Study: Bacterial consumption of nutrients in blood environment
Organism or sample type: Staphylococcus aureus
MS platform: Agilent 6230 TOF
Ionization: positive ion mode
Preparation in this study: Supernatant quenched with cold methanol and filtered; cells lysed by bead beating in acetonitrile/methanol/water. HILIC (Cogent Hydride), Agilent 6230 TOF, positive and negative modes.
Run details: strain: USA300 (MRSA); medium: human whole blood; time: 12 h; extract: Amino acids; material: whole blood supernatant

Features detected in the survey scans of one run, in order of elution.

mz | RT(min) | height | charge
133.007 | 6.61 | 1.0e4 | -
464.232 | 6.61 | 8.7e3 | 2
154.060 | 6.65 | 1.6e4 | -
167.096 | 6.68 | 7.1e3 | -
1194.745 | 6.70 | 7.8e3 | -
490.294 | 6.71 | 1.6e4 | 1
1058.772 | 6.71 | 1.0e4 | -
98.057 | 6.73 | 1.6e4 | -
1126.758 | 6.73 | 8.8e3 | -
152.023 | 6.76 | 1.8e4 | -
150.022 | 6.76 | 6.7e3 | -
204.127 | 6.78 | 7.7e3 | -
854.813 | 6.80 | 1.5e4 | -
371.267 | 6.80 | 7.1e3 | -
504.345 | 6.81 | 1.5e4 | 1
429.319 | 6.81 | 1.2e4 | -
990.786 | 6.85 | 1.1e4 | -
922.799 | 6.88 | 1.2e4 | -
408.314 | 6.88 | 6.6e3 | -
718.839 | 6.95 | 1.8e4 | 1
786.826 | 6.96 | 1.4e4 | -
507.224 | 6.96 | 7.0e3 | -
413.315 | 6.98 | 6.9e3 | -
582.866 | 6.99 | 1.9e4 | -
498.225 | 6.99 | 1.8e4 | 2
532.218 | 6.99 | 8.7e3 | 2
837.468 | 7.01 | 3.4e4 | 1
446.892 | 7.01 | 2.8e4 | 1
905.456 | 7.01 | 1.0e4 | 1
399.249 | 7.01 | 8.5e3 | -
785.459 | 7.03 | 9.8e3 | 1
506.210 | 7.03 | 7.7e3 | 2
679.498 | 7.04 | 8.6e3 | -
514.879 | 7.08 | 2.3e4 | -
1142.732 | 7.08 | 6.6e3 | -
116.071 | 7.09 | 2.6e4 | -
650.852 | 7.09 | 1.6e4 | -
322.191 | 7.19 | 6.9e3 | -
1074.746 | 7.21 | 7.3e3 | -
399.248 | 7.23 | 9.3e3 | -
938.773 | 7.23 | 8.7e3 | -
265.176 | 7.26 | 8.5e3 | -
156.052 | 7.26 | 6.3e3 | -
1006.760 | 7.28 | 8.3e3 | -
365.173 | 7.39 | 6.5e3 | -
147.078 | 7.41 | 1.2e4 | -
870.786 | 7.41 | 9.5e3 | -
129.068 | 7.43 | 1.1e4 | -
413.327 | 7.43 | 6.5e3 | -
269.107 | 7.48 | 1.1e4 | -
265.174 | 7.49 | 9.3e3 | -
202.185 | 7.53 | 1.2e4 | -
666.826 | 7.54 | 1.1e4 | -
83.057 | 7.56 | 6.4e3 | -
378.905 | 7.58 | 3.3e4 | -
598.840 | 7.61 | 1.3e4 | -
886.760 | 7.63 | 7.8e3 | -
734.813 | 7.68 | 1.2e4 | -
954.747 | 7.69 | 6.8e3 | -
60.079 | 7.71 | 3.5e4 | -
462.867 | 7.74 | 1.7e4 | -
1022.735 | 7.74 | 7.0e3 | -
230.154 | 7.74 | 6.4e3 | -
415.049 | 7.76 | 3.3e4 | -
802.800 | 7.76 | 1.1e4 | -
365.171 | 7.76 | 7.8e3 | -
530.853 | 7.81 | 1.5e4 | -
471.111 | 7.83 | 3.0e4 | -
232.984 | 7.83 | 6.9e3 | -
413.318 | 7.83 | 6.4e3 | -
358.986 | 7.84 | 9.9e3 | -
200.069 | 7.84 | 9.1e3 | -
825.219 | 7.86 | 9.6e3 | -
429.317 | 7.88 | 1.1e4 | -
176.014 | 7.89 | 3.1e4 | 1
769.155 | 7.91 | 8.3e3 | -
265.170 | 7.91 | 8.0e3 | -
83.057 | 7.93 | 7.8e3 | -
516.249 | 7.96 | 2.2e4 | 1
293.173 | 7.98 | 6.3e3 | -
147.079 | 7.99 | 1.2e4 | -
440.219 | 8.06 | 7.4e3 | 1
322.193 | 8.06 | 6.7e3 | -
818.774 | 8.09 | 7.8e3 | -
177.140 | 8.09 | 7.3e3 | -
182.140 | 8.11 | 1.0e4 | -
83.057 | 8.13 | 8.7e3 | -
265.167 | 8.14 | 8.0e3 | -
458.385 | 8.16 | 7.6e3 | -
108.951 | 8.18 | 1.4e4 | -
114.033 | 8.19 | 1.6e4 | -
98.058 | 8.21 | 1.8e4 | -
58.067 | 8.21 | 7.4e3 | -
322.189 | 8.21 | 6.9e3 | -
750.787 | 8.23 | 8.5e3 | -
394.880 | 8.24 | 2.0e4 | -
204.128 | 8.24 | 1.2e4 | -
277.113 | 8.24 | 7.5e3 | -
111.044 | 8.28 | 1.2e4 | -
215.969 | 8.31 | 1.6e4 | -
329.238 | 8.34 | 1.5e4 | -
329.234 | 8.38 | 1.5e4 | -
142.118 | 8.39 | 7.7e3 | -
457.348 | 8.39 | 7.0e3 | -
554.377 | 8.41 | 2.4e4 | -
447.146 | 8.41 | 1.9e4 | -
576.499 | 8.41 | 1.2e4 | -
166.094 | 8.41 | 6.4e3 | -
365.173 | 8.43 | 7.0e3 | -
701.412 | 8.44 | 9.0e3 | 1
405.114 | 8.46 | 1.6e4 | -
555.374 | 8.46 | 1.5e4 | 1
546.828 | 8.46 | 1.0e4 | -
575.495 | 8.48 | 2.6e4 | -
417.046 | 8.48 | 2.1e4 | -
391.087 | 8.48 | 9.0e3 | -
265.166 | 8.48 | 8.0e3 | -
682.801 | 8.48 | 7.0e3 | -
147.080 | 8.49 | 1.2e4 | -
169.087 | 8.49 | 1.2e4 | -
230.161 | 8.49 | 8.6e3 | -
231.111 | 8.49 | 6.5e3 | -
157.055 | 8.51 | 9.6e3 | -
266.162 | 8.51 | 6.9e3 | -
327.132 | 8.51 | 6.6e3 | -
326.892 | 8.53 | 2.2e4 | -
472.115 | 8.53 | 7.9e3 | -
490.223 | 8.54 | 7.9e3 | -
449.145 | 8.54 | 6.3e3 | -
217.112 | 8.56 | 1.3e4 | -
311.139 | 8.56 | 9.2e3 | -
614.815 | 8.56 | 9.0e3 | -
228.155 | 8.56 | 7.3e3 | -
603.525 | 8.56 | 7.1e3 | -
541.252 | 8.58 | 7.0e3 | -
149.979 | 8.63 | 9.4e3 | -
230.163 | 8.63 | 8.5e3 | -
490.232 | 8.63 | 6.3e3 | -
485.267 | 8.64 | 1.1e4 | -
295.213 | 8.64 | 8.5e3 | -
198.100 | 8.66 | 6.5e3 | -
228.152 | 8.68 | 7.3e3 | -
881.356 | 8.69 | 6.7e3 | -
416.289 | 8.69 | 6.6e3 | -
124.072 | 8.71 | 2.4e4 | -
176.106 | 8.71 | 8.9e3 | -
228.155 | 8.73 | 7.4e3 | -
197.120 | 8.74 | 2.4e4 | -
116.107 | 8.74 | 1.1e4 | -
176.141 | 8.74 | 6.4e3 | -
62.062 | 8.76 | 3.3e4 | -
124.079 | 8.76 | 2.3e4 | -
164.094 | 8.78 | 2.2e4 | -
147.075 | 8.78 | 1.4e4 | -
147.103 | 8.78 | 9.0e3 | -
473.342 | 8.79 | 8.1e3 | -
160.041 | 8.79 | 6.6e3 | -
158.045 | 8.81 | 6.8e3 | -
482.282 | 8.83 | 7.3e3 | -
177.140 | 8.84 | 1.2e4 | -
182.138 | 8.84 | 7.7e3 | -
167.096 | 8.84 | 6.5e3 | -
102.090 | 8.86 | 3.0e4 | -
385.295 | 8.86 | 1.1e4 | -
585.288 | 8.86 | 1.1e4 | 1
453.216 | 8.86 | 1.0e4 | -
269.110 | 8.86 | 9.1e3 | -
365.178 | 8.86 | 7.8e3 | -
551.310 | 8.88 | 1.4e4 | 2
509.325 | 8.88 | 1.3e4 | 2
125.061 | 8.88 | 1.0e4 | -
517.315 | 8.89 | 3.6e4 | 2
167.100 | 8.89 | 7.4e3 | -
293.172 | 8.89 | 7.2e3 | -
416.051 | 8.89 | 7.1e3 | -
369.252 | 8.89 | 6.8e3 | -
484.821 | 8.91 | 1.9e4 | -
464.851 | 8.91 | 8.1e3 | -
273.172 | 8.91 | 6.9e3 | -
464.341 | 8.93 | 1.4e4 | -
256.177 | 8.94 | 1.8e4 | -
593.293 | 8.94 | 9.0e3 | 2
228.152 | 8.94 | 7.8e3 | -
360.984 | 8.94 | 6.4e3 | -
559.294 | 8.96 | 1.6e4 | 2
429.307 | 8.96 | 1.0e4 | -
472.329 | 8.96 | 1.0e4 | -
99.093 | 8.96 | 8.3e3 | -
150.080 | 8.96 | 7.0e3 | -
258.906 | 8.98 | 3.5e4 | -
202.188 | 8.98 | 1.9e4 | -
478.841 | 8.98 | 1.3e4 | -
397.229 | 8.98 | 8.1e3 | -
630.789 | 8.98 | 6.4e3 | -
322.193 | 8.98 | 6.4e3 | -
562.803 | 8.99 | 8.7e3 | -
646.763 | 9.01 | 6.9e3 | -
158.157 | 9.03 | 9.8e3 | -
410.856 | 9.06 | 1.5e4 | -
460.315 | 9.06 | 7.7e3 | -
342.870 | 9.08 | 1.9e4 | -
494.817 | 9.08 | 1.3e4 | -
116.116 | 9.08 | 1.2e4 | -
230.168 | 9.08 | 1.0e4 | -
192.918 | 9.08 | 9.4e3 | -
473.109 | 9.11 | 2.1e4 | -
426.831 | 9.11 | 1.6e4 | -
547.368 | 9.11 | 1.2e4 | -
578.776 | 9.11 | 8.9e3 | -
142.121 | 9.11 | 7.2e3 | -
482.293 | 9.11 | 7.0e3 | -
267.118 | 9.13 | 9.3e3 | -
679.442 | 9.13 | 7.2e3 | -
182.146 | 9.16 | 9.1e3 | -
358.844 | 9.18 | 1.8e4 | -
503.341 | 9.18 | 1.6e4 | -
510.792 | 9.18 | 1.2e4 | -
445.303 | 9.18 | 9.1e3 | -
635.417 | 9.18 | 8.2e3 | -
258.159 | 9.18 | 6.5e3 | -
400.131 | 9.21 | 2.9e4 | -
233.087 | 9.21 | 1.7e4 | -
88.114 | 9.21 | 7.4e3 | -
374.818 | 9.21 | 6.9e3 | -
678.711 | 9.21 | 6.4e3 | -
276.881 | 9.23 | 1.0e4 | -
241.163 | 9.24 | 2.6e4 | -
485.274 | 9.24 | 1.1e4 | -
575.271 | 9.24 | 1.1e4 | 1
591.393 | 9.24 | 1.1e4 | 1
163.959 | 9.24 | 9.8e3 | -
464.343 | 9.24 | 8.1e3 | -
490.228 | 9.24 | 7.6e3 | -
322.197 | 9.24 | 6.4e3 | -
568.281 | 9.26 | 8.4e3 | -
601.265 | 9.26 | 8.1e3 | -
482.284 | 9.26 | 7.4e3 | -
290.857 | 9.28 | 1.9e4 | -
473.336 | 9.28 | 1.1e4 | -
526.790 | 9.28 | 9.5e3 | -
601.271 | 9.28 | 8.0e3 | 2
100.011 | 9.28 | 6.6e3 | -
472.332 | 9.29 | 2.1e4 | 2
567.285 | 9.29 | 2.1e4 | 2
459.318 | 9.29 | 1.9e4 | -
594.753 | 9.29 | 8.1e3 | -
397.247 | 9.29 | 7.9e3 | -
258.898 | 9.31 | 2.5e4 | -
417.040 | 9.31 | 1.9e4 | -
358.834 | 9.31 | 1.7e4 | -
475.325 | 9.31 | 1.6e4 | -
394.352 | 9.31 | 1.5e4 | 1
401.123 | 9.31 | 1.4e4 | -
277.105 | 9.31 | 1.3e4 | -
547.361 | 9.31 | 1.2e4 | -
338.341 | 9.31 | 1.2e4 | -
526.780 | 9.31 | 1.1e4 | -
448.254 | 9.31 | 1.0e4 | -
208.882 | 9.31 | 9.6e3 | -
310.202 | 9.31 | 7.7e3 | -
662.736 | 9.31 | 7.7e3 | -
142.111 | 9.31 | 7.3e3 | -
385.282 | 9.31 | 7.2e3 | -
397.240 | 9.31 | 6.9e3 | -
555.369 | 9.31 | 6.6e3 | -
460.310 | 9.31 | 6.6e3 | -
442.805 | 9.33 | 1.2e4 | -
131.121 | 9.34 | 2.9e4 | -
208.893 | 9.34 | 8.5e3 | -
415.042 | 9.36 | 3.2e4 | -
368.240 | 9.36 | 2.9e4 | -
194.116 | 9.36 | 2.4e4 | -
188.198 | 9.36 | 1.6e4 | -
87.051 | 9.36 | 1.4e4 | -
416.281 | 9.36 | 1.0e4 | -
141.029 | 9.36 | 8.3e3 | -
429.296 | 9.36 | 8.2e3 | -
143.115 | 9.36 | 6.5e3 | -
416.292 | 9.38 | 1.1e4 | -
292.131 | 9.38 | 8.8e3 | -
269.108 | 9.39 | 1.3e4 | -
277.116 | 9.39 | 1.2e4 | -
415.278 | 9.41 | 3.5e4 | -
371.252 | 9.41 | 2.7e4 | 1
241.153 | 9.41 | 2.6e4 | -
150.124 | 9.41 | 1.6e4 | -
447.140 | 9.41 | 1.5e4 | -
503.335 | 9.41 | 1.4e4 | -
311.127 | 9.41 | 1.0e4 | -
182.135 | 9.41 | 9.6e3 | -
231.099 | 9.41 | 7.1e3 | -
391.080 | 9.41 | 7.1e3 | -
374.808 | 9.41 | 6.4e3 | -
116.123 | 9.43 | 1.5e4 | -
401.277 | 9.43 | 1.1e4 | -
415.289 | 9.44 | 3.4e4 | -
489.321 | 9.44 | 8.0e3 | -
123.010 | 9.46 | 3.2e4 | -
122.015 | 9.46 | 2.3e4 | -
157.044 | 9.46 | 1.6e4 | -
256.168 | 9.46 | 1.6e4 | -
422.302 | 9.46 | 1.5e4 | -
275.075 | 9.46 | 1.4e4 | -
405.108 | 9.46 | 1.4e4 | -
83.056 | 9.46 | 1.0e4 | -
236.123 | 9.46 | 9.0e3 | -
89.058 | 9.46 | 8.8e3 | -
112.995 | 9.46 | 8.7e3 | -
192.908 | 9.46 | 8.2e3 | -
169.086 | 9.46 | 7.1e3 | -
360.977 | 9.46 | 6.6e3 | -
113.004 | 9.48 | 9.2e3 | -
197.155 | 9.48 | 7.1e3 | -
482.288 | 9.48 | 6.5e3 | -
274.089 | 9.49 | 2.3e4 | -
275.086 | 9.49 | 1.5e4 | -
197.123 | 9.49 | 1.1e4 | -
311.135 | 9.49 | 1.1e4 | -
158.161 | 9.49 | 1.0e4 | -
357.249 | 9.49 | 7.4e3 | -
131.113 | 9.51 | 3.0e4 | -
473.103 | 9.51 | 1.9e4 | -
69.041 | 9.51 | 1.9e4 | -
75.040 | 9.51 | 1.5e4 | -
116.114 | 9.51 | 1.3e4 | -
164.088 | 9.51 | 1.2e4 | -
120.101 | 9.51 | 1.1e4 | -
108.945 | 9.51 | 1.0e4 | -
78.087 | 9.51 | 1.0e4 | -
146.977 | 9.51 | 1.0e4 | -
410.848 | 9.51 | 1.0e4 | -
401.267 | 9.51 | 9.2e3 | -
358.979 | 9.51 | 8.7e3 | -
181.105 | 9.51 | 8.7e3 | -
191.048 | 9.51 | 6.5e3 | -
257.112 | 9.53 | 2.0e4 | -
321.146 | 9.53 | 8.2e3 | -
231.111 | 9.53 | 8.0e3 | -
355.273 | 9.53 | 7.2e3 | -
369.251 | 9.53 | 6.5e3 | -
424.293 | 9.54 | 1.0e4 | -
429.303 | 9.54 | 9.0e3 | -
505.191 | 9.54 | 8.4e3 | -
141.037 | 9.54 | 8.0e3 | -
387.104 | 9.54 | 6.8e3 | -
157.053 | 9.58 | 1.7e4 | -
112.900 | 9.58 | 1.1e4 | -
767.158 | 9.58 | 9.7e3 | 1
365.173 | 9.58 | 9.4e3 | -
266.164 | 9.58 | 7.9e3 | -
245.126 | 9.58 | 7.1e3 | -
422.309 | 9.59 | 1.5e4 | -
116.124 | 9.59 | 1.5e4 | -
127.020 | 9.59 | 1.4e4 | -
497.262 | 9.59 | 1.1e4 | -
409.195 | 9.59 | 7.4e3 | -
298.141 | 9.59 | 7.1e3 | -
124.021 | 9.63 | 7.9e3 | -
123.018 | 9.64 | 3.2e4 | -
401.130 | 9.64 | 1.5e4 | -
133.141 | 9.64 | 1.3e4 | -
143.124 | 9.64 | 9.7e3 | -
197.128 | 9.66 | 1.3e4 | -
520.348 | 9.71 | 8.7e3 | -
295.219 | 9.71 | 8.4e3 | -
429.309 | 9.74 | 8.7e3 | -
169.092 | 9.76 | 8.0e3 | -
636.422 | 9.76 | 6.4e3 | -
466.340 | 9.76 | 6.3e3 | -
823.220 | 9.78 | 1.1e4 | -
321.137 | 9.78 | 7.2e3 | -
137.076 | 9.79 | 9.1e3 | -
133.137 | 9.81 | 1.4e4 | -
282.286 | 9.81 | 7.0e3 | -
680.480 | 9.84 | 1.0e4 | -
267.120 | 9.84 | 7.3e3 | -
458.382 | 9.84 | 7.0e3 | -
197.123 | 9.86 | 1.6e4 | -
394.250 | 9.86 | 8.4e3 | -
322.189 | 9.86 | 7.6e3 | -
881.360 | 9.86 | 7.5e3 | -
636.427 | 9.86 | 7.3e3 | -
229.160 | 9.91 | 2.8e4 | -
578.392 | 9.91 | 8.1e3 | -
148.127 | 9.91 | 7.1e3 | -
230.173 | 9.93 | 6.6e3 | -
263.021 | 9.96 | 1.1e4 | -
278.994 | 9.98 | 1.3e4 | -
316.949 | 9.98 | 8.6e3 | -
338.932 | 9.98 | 8.0e3 | -
355.286 | 9.98 | 6.6e3 | -
322.958 | 9.99 | 8.2e3 | -
295.213 | 10.03 | 8.0e3 | -
156.057 | 10.09 | 1.1e4 | -
110.063 | 10.09 | 9.3e3 | -
87.060 | 10.09 | 8.9e3 | -
84.916 | 10.09 | 6.8e3 | -
258.151 | 10.13 | 3.0e4 | -
258.155 | 10.14 | 3.0e4 | -
294.216 | 10.14 | 2.5e4 | -
